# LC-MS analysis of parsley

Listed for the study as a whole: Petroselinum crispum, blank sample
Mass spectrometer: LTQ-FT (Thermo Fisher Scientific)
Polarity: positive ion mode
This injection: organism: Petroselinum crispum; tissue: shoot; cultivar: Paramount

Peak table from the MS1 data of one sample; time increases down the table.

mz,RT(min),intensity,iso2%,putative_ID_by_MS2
373.2222,46.77,2.5e5,-,
651.1539,46.93,6.3e6,4,
667.2547,47.00,1.6e5,8,
565.1553,47.10,4.5e5,4,
433.1124,47.32,1.6e6,1,
865.2196,47.32,1.8e5,13,
737.2295,47.39,2.6e5,10,
907.3585,47.41,1.8e5,13,
681.2706,47.43,2.5e5,47,
683.2845,47.46,2.3e6,6,
682.2894,47.46,1.9e5,-,
521.1294,47.55,1.8e5,-,
654.1752,47.55,1.7e5,-,
937.4510,47.60,6.9e5,11,
1119.3793,47.60,6.9e5,15,
469.2283,47.60,5.7e5,-,
486.2551,47.60,2.4e5,-,
339.0924,47.60,2.4e5,-,
1303.3151,47.65,7.1e5,9,
614.3132,47.74,1.6e5,-,
552.8854,47.74,1.5e5,-,
271.0600,47.79,5.7e5,-,
651.1362,47.82,2.8e6,7,
614.3213,47.82,1.7e5,-,
552.8922,47.82,1.4e5,-,
691.1084,47.82,1.4e5,-,
651.1535,47.85,8.1e7,6,
271.0603,47.85,6.0e5,-,
552.9008,47.88,1.4e5,-,
562.9524,47.90,1.4e5,-,
614.3046,47.96,1.6e5,-,
691.0898,47.96,1.4e5,-,
614.2953,48.00,1.6e5,-,
691.0785,48.00,1.4e5,-,
552.8780,48.05,1.4e5,-,
1301.3071,48.13,3.0e6,-,
599.2244,48.32,1.1e7,4,
598.2295,48.32,2.3e5,-,
1331.3198,48.36,8.8e5,-,
457.2073,48.53,6.8e5,2,
411.1286,48.60,1.4e5,-,
613.2420,48.62,1.5e5,-,
301.0707,48.65,2.5e5,-,
1361.3277,48.70,1.9e6,28,
681.1645,48.73,3.1e7,5,
301.0708,48.73,2.7e5,-,
681.1434,48.75,9.4e5,7,
551.1403,48.78,1.6e5,-,
614.3150,48.78,1.4e5,-,
446.1660,48.80,8.0e5,-,
393.1183,48.80,2.4e5,-,
474.1975,48.80,2.2e5,-,
429.1394,48.83,1.1e6,2,
1109.3010,48.83,8.2e5,20,
857.2734,48.83,6.6e5,11,
677.1939,48.83,3.8e5,8,
874.2998,48.83,3.8e5,14,
497.1142,48.83,2.3e5,-,
411.1289,48.85,3.7e5,-,
962.2447,48.85,1.4e5,-,
964.8256,48.90,1.4e5,-,
682.2893,48.92,1.6e6,-,
614.3227,48.92,1.7e5,-,
728.3448,48.92,1.7e5,11,
683.2841,48.94,2.4e7,5,
525.2152,48.94,2.4e5,-,
614.3319,48.94,1.7e5,-,
691.1132,48.94,1.5e5,-,
552.8939,48.94,1.4e5,-,
651.2606,48.97,1.8e5,-,
614.3379,48.99,1.4e5,-,
643.2153,49.05,2.7e6,6,
737.1539,49.28,6.8e6,6,
681.2707,49.28,3.8e5,-,
651.1553,49.34,1.4e6,5,
459.2223,49.41,1.1e6,2,
665.2076,49.48,7.4e5,5,
823.2296,49.55,5.2e5,11,
609.1819,49.84,1.8e5,6,
519.1121,50.01,1.2e7,2,
1037.2210,50.04,8.0e5,18,
271.0601,50.04,2.3e5,-,
767.1672,50.13,3.7e5,-,
613.2699,50.20,1.2e6,3,
630.2969,50.20,2.4e5,6,
483.1347,50.20,1.8e5,-,
555.2286,50.28,1.6e5,4,
572.2551,50.28,1.6e5,-,
711.1924,50.36,1.7e5,8,
679.1875,50.56,1.4e5,-,
737.1923,50.58,4.7e5,8,
483.1346,50.62,1.4e5,-,
681.2684,50.80,2.4e6,6,C33H41ClF3N4O6+
680.2732,50.80,1.9e5,-,
697.2650,50.80,1.7e5,9,
663.2599,50.80,1.7e5,8,
549.1229,50.96,3.3e6,2,
1097.2420,50.96,1.9e5,25,
593.2078,51.01,1.8e5,5,
857.2140,51.25,2.3e5,14,
811.3328,51.25,1.3e5,13,
466.2646,51.59,1.5e5,-,
607.1658,51.67,5.7e5,4,
693.1662,51.67,4.1e5,8,
890.4965,51.67,1.4e5,13,
751.2068,51.70,1.8e6,7,
866.4959,51.79,6.8e5,9,
557.2804,51.79,4.2e5,3,
442.2646,51.79,4.0e5,-,
689.3228,51.79,3.7e5,7,
425.2382,51.79,2.0e5,-,
664.3132,51.79,1.9e5,-,
876.4286,51.79,1.7e5,-,
849.4696,51.79,1.5e5,12,
1088.5449,51.79,1.4e5,-,
425.0927,51.96,2.0e5,-,
721.2324,51.99,2.1e6,6,
695.1812,52.06,1.1e6,6,
827.2018,52.31,7.8e5,11,
793.2185,52.34,1.9e5,11,
583.2331,52.37,1.9e5,5,
535.1892,52.52,1.9e5,4,
797.1915,52.55,6.5e5,9,
849.2447,52.64,1.7e5,12,
1021.3180,53.11,3.1e5,16,
635.1602,53.26,5.1e5,6,
865.3490,53.66,2.1e5,16,
655.1659,53.76,1.7e5,8,
807.2311,53.87,4.4e6,7,
625.1545,54.40,6.8e5,5,
951.3491,54.40,2.2e5,15,
837.2446,54.57,1.5e5,11,
665.2741,54.60,5.7e5,6,
623.2640,54.76,1.6e5,7,
807.2346,54.93,1.4e5,-,
1117.2843,55.11,7.3e5,19,
576.1713,55.11,5.8e5,4,
559.1303,55.11,1.9e5,-,
654.0909,55.11,1.8e5,5,
413.1080,55.11,1.4e5,-,
559.1436,55.15,5.4e6,-,
395.0971,55.15,9.7e5,1,
617.1864,55.15,8.2e5,-,
951.3506,55.15,5.0e5,14,
1175.3263,55.15,1.8e5,30,
453.1394,55.18,1.7e5,-,
747.2506,55.21,2.4e5,10,
561.1510,55.24,1.9e5,-,
635.2640,55.69,5.1e5,6,
644.1471,55.85,1.6e5,-,
655.1433,55.85,1.4e5,-,
453.1386,55.94,4.2e6,-,
471.1496,55.94,2.2e6,-,
634.2132,55.94,1.4e6,5,
1069.3191,55.94,1.4e6,19,
1250.3969,55.94,3.4e5,28,
614.3489,55.94,1.7e5,-,
662.2452,55.94,1.6e5,-,
923.2840,55.94,1.5e5,26,
435.1288,55.94,1.4e5,-,
617.1853,55.97,8.5e6,4,
1233.3684,55.97,1.9e6,26,
905.2724,56.00,9.4e5,13,
472.1534,56.03,3.9e5,-,
453.1305,56.03,1.4e5,-,
721.1986,56.06,1.6e5,-,
552.9147,56.06,1.6e5,-,
1175.3248,56.09,2.6e6,23,
1011.2776,56.09,1.4e6,16,
847.2304,56.09,9.9e5,10,
1192.3529,56.09,3.0e5,22,
865.2413,56.09,2.3e5,-,
614.3673,56.09,1.7e5,-,
552.9295,56.09,1.6e5,-,
691.1340,56.16,1.8e5,-,
964.8261,56.25,1.8e5,-,
967.4215,56.25,1.3e5,-,
604.2031,56.28,4.2e5,-,
955.2413,56.28,2.9e5,-,
541.1344,56.31,2.2e5,-,
560.1481,56.34,1.9e6,3,
396.1008,56.34,9.3e5,-,
395.0904,56.37,1.7e5,-,
597.1009,56.37,1.4e5,-,
953.1898,56.37,1.4e5,-,
576.1714,56.40,1.6e6,-,
562.9528,56.40,1.9e5,-,
561.1957,56.40,1.5e5,-,
559.1439,56.43,8.1e6,-,
395.0968,56.43,6.2e6,-,
1117.2182,56.43,5.5e5,19,
614.3226,56.43,2.1e5,-,
843.0971,56.43,1.5e5,-,
1117.2810,56.46,7.1e6,18,
953.2348,56.46,1.7e6,-,
807.1992,56.46,7.9e5,10,
559.1298,56.46,3.5e5,-,
1347.3275,56.46,2.4e5,30,
552.8921,56.46,1.7e5,-,
691.1094,56.46,1.7e5,-,
